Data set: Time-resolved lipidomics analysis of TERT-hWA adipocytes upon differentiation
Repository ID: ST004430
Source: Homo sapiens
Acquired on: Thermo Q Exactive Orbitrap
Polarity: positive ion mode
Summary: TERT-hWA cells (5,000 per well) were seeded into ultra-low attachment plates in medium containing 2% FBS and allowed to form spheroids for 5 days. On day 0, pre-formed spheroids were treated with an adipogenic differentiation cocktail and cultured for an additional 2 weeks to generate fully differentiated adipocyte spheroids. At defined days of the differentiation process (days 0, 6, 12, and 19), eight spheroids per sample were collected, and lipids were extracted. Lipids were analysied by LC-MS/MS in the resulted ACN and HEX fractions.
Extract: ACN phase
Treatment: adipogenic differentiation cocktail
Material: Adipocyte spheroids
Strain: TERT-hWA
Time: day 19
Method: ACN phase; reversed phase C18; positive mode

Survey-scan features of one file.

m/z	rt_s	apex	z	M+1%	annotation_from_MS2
638.657	904	3.4e5	1	44
906.261	923	6.7e5	1	82
682.599	928	8.7e5	1	42	TG 38:1, C41H76O6 [M+NH4]+
687.555	928	6.4e5	1	43	C41H76O6 [M+Na]+
703.528	928	2.1e5	1	49
656.584	942	2.7e5	1	42	C39H74O6 [M+NH4]+
661.539	942	2.1e5	1	48
846.294	960	5.2e5	1	82
815.702	976	4.9e5	1	54	SM 42:1;O2, C47H95N2O6P [M+H]+
980.280	979	2.8e5	1	97
715.586	990	2.0e5	1	43
710.631	990	1.9e5	1	43
790.693	1038	2.1e5	1	46
351.100	1086	2.6e5	-	-
823.680	1102	5.5e5	1	57
818.725	1102	5.3e5	1	58
792.709	1110	7.0e5	1	57
813.638	1110	2.1e5	1	49
797.664	1112	7.3e5	1	46
317.115	1134	2.1e5	-	-
846.756	1163	4.6e5	1	65	TG 50:3, C53H96O6 [M+NH4]+
851.711	1163	4.2e5	1	62	C53H96O6 [M+Na]+
820.740	1174	2.2e6	1	58	TG 48:2, C51H94O6 [M+NH4]+
825.695	1174	2.1e6	1	54
841.669	1174	6.0e5	1	52
770.852	1174	2.3e5	-	-
848.769	1174	2.1e5	1	60
794.724	1182	6.7e5	1	56
799.680	1182	5.8e5	1	56
430.244	1195	2.0e5	-	-
702.865	1224	3.2e5	-	-
848.771	1237	1.5e6	1	58	TG 50:2, C53H98O6 [M+NH4]+
853.727	1237	1.4e6	1	59	C53H98O6 [M+Na]+
869.701	1237	4.3e5	1	56
879.742	1243	2.9e5	1	65
874.787	1245	3.1e5	1	70
822.756	1248	1.2e6	1	55	TG 48:1, C51H96O6 [M+NH4]+
827.711	1248	1.0e6	1	55	C51H96O6 [M+Na]+
843.685	1248	2.9e5	1	53
634.877	1251	4.5e5	1	14
760.823	1256	2.1e5	-	-
796.740	1259	2.9e5	1	57	TG 46:0, C49H94O6 [M+NH4]+
801.695	1259	2.6e5	1	57
624.848	1277	3.4e5	-	-
430.915	1280	1.5e6	-	-
498.902	1280	9.8e5	-	-
566.890	1280	6.5e5	-	-
556.861	1280	4.5e5	-	-
902.818	1290	3.0e5	1	58	TG 54:3, C57H104O6 [M+NH4]+
907.774	1290	2.8e5	1	60
876.803	1298	5.7e5	1	56	TG 52:2, C55H102O6 [M+NH4]+
881.758	1298	4.8e5	1	60	C55H102O6 [M+Na]+
850.787	1312	4.8e5	1	60
855.742	1312	4.6e5	1	61
824.771	1325	2.9e5	1	47
829.726	1328	2.2e5	1	66
692.836	1338	2.7e5	-	-
393.299	1408	3.6e5	-	-
283.264	1604	4.4e5	-	-	C18H35O2+
371.316	1612	7.7e5	-	-	C22H43O4+
419.316	1612	6.1e5	1	28	C26H43O4+
275.259	1612	2.7e5	-	-
369.126	1614	7.0e5	-	-	C21H22O4P+
556.443	1614	2.2e5	-	-
548.505	1617	3.6e6	1	38	C35H66NO3+
550.511	1625	3.0e5	1	17
294.155	1625	2.0e5	-	-
308.280	1628	3.6e5	-	-
272.186	1628	2.2e5	-	-
267.172	1630	3.9e5	-	-
363.253	1630	2.0e5	-	-
328.082	1636	2.6e5	-	-
251.186	1638	6.5e5	-	-	C12H27O5+
545.340	1638	3.7e5	-	-
478.390	1638	2.9e5	-	-
331.203	1638	2.5e5	-	-
372.320	1638	1.9e5	-	-
391.285	1641	8.8e6	1	27
279.159	1641	7.1e6	-	-	C16H23O4+
314.147	1641	6.8e5	-	-
271.146	1641	4.3e5	-	-
331.003	1644	8.9e5	-	-
277.129	1644	5.6e5	-	-	C12H21O7+
259.191	1644	5.3e5	-	-
255.160	1649	3.1e5	-	-
328.012	1649	3.0e5	-	-
289.274	1649	2.6e5	-	-
361.223	1652	3.9e5	-	-	Tributyl citrate, C18H32O7 [M+H]+
354.286	1654	3.9e5	-	-
297.243	1654	3.1e5	-	-	C18H33O3+
313.193	1657	5.3e5	-	-
492.406	1657	5.1e5	-	-	C30H54NO4+
313.144	1659	3.1e6	-	-	C19H20O4 [M+H]+
327.008	1662	2.8e6	-	-
329.005	1662	2.7e6	-	-
438.380	1662	6.1e5	-	-	C23H52NO6+
512.417	1662	3.0e5	1	33
363.172	1662	1.9e5	-	-
273.185	1665	3.3e5	-	-
540.448	1667	2.2e5	-	-
393.290	1667	2.1e5	-	-
251.047	1675	4.3e5	-	-
378.249	1675	3.5e5	-	-
262.913	1675	2.0e5	-	-
318.191	1683	2.0e5	-	-
327.078	1686	1.3e6	-	-
287.222	1689	4.5e5	-	-
330.220	1699	2.6e5	-	-
330.900	1705	1.9e5	-	-
304.249	1712	7.4e5	1	17
280.163	1718	1.3e6	-	-
288.956	1742	4.9e5	-	-
526.432	1747	4.4e5	-	-	C27H60NO8+
286.959	1750	1.5e6	-	-
284.962	1766	1.5e6	-	-	C6H12Cl3O4P [M+H]+
251.001	1773	2.2e5	-	-
264.254	1813	2.3e5	-	-
311.147	1864	2.1e5	-	-
399.230	1866	3.1e5	-	-
291.253	1869	2.3e5	-	-
410.857	1871	2.5e5	-	-
265.217	1874	2.0e5	-	-
441.298	1882	3.5e5	-	-
284.911	1882	3.2e5	-	-
267.196	1882	3.1e5	-	-
468.390	1890	3.8e5	-	-
414.270	1895	1.1e6	1	15
269.136	1895	2.3e5	-	-
271.116	1895	2.1e5	-	-
272.942	1901	3.7e5	-	-
330.009	1901	2.8e5	-	-
478.845	1906	2.3e5	-	-
342.869	1906	2.0e5	-	-
335.126	1914	1.2e6	-	-
553.460	1914	8.0e5	-	-
482.406	1914	5.4e5	-	-	C25H56NO7+
348.991	1914	2.7e5	-	-
309.204	1916	2.5e5	-	-
614.485	1916	2.4e5	-	-
413.267	1922	4.3e6	-	-
301.141	1922	2.5e6	-	-
383.205	1922	7.3e5	-	-	C18H32NaO7+
554.463	1922	3.3e5	-	-
350.988	1927	2.4e5	-	-
267.121	1932	2.1e5	-	-
570.459	1938	3.1e5	-	-	C29H64NO9+
336.129	1938	2.6e5	-	-
546.832	1940	2.0e5	-	-
425.215	1940	2.0e5	-	-
302.145	1943	4.4e5	-	-
420.886	1954	9.7e5	-	-
352.898	1954	8.9e5	-	-
488.873	1954	7.8e5	-	-
340.929	1954	5.1e5	-	-
408.917	1954	4.1e5	1	18
447.905	1954	3.5e5	-	-
476.905	1954	3.4e5	-	-
379.917	1954	3.4e5	-	-
422.882	1954	3.0e5	-	-
326.379	1954	2.9e5	-	-
354.895	1954	2.9e5	-	-
515.893	1954	2.9e5	-	-
311.929	1954	2.5e5	-	-
583.880	1954	2.3e5	-	-
558.858	1954	2.0e5	-	-
556.861	1956	6.7e5	-	-
273.168	1956	6.6e5	1	10
624.848	1956	5.9e5	-	-
299.111	1956	5.2e5	-	-
692.836	1956	4.9e5	1	13
760.823	1956	4.1e5	-	-
255.059	1956	4.0e5	-	-
828.810	1956	3.2e5	-	-
731.844	1956	2.9e5	-	-
765.838	1956	2.9e5	1	39
799.831	1956	2.9e5	1	39
544.892	1956	2.7e5	1	21
833.825	1956	2.7e5	-	-
490.870	1956	2.6e5	-	-
697.850	1956	2.5e5	-	-
612.879	1956	2.4e5	-	-
867.819	1956	2.4e5	-	-
896.797	1956	2.3e5	-	-
901.812	1956	2.3e5	-	-
935.806	1956	2.2e5	-	-
964.785	1956	2.1e5	-	-
269.210	1956	2.0e5	-	-
362.926	1959	1.7e7	1	6
430.914	1959	1.7e7	1	7
498.902	1959	1.2e7	1	8
566.889	1959	8.9e6	1	9
294.939	1959	8.5e6	1	4
634.877	1959	7.3e6	1	10
702.864	1959	6.0e6	1	12
770.851	1959	4.9e6	1	12
838.839	1959	3.8e6	1	13
906.827	1959	2.7e6	1	18
974.814	1959	2.0e6	-	-
736.858	1959	1.6e6	-	-
1042.802	1959	1.4e6	1	17
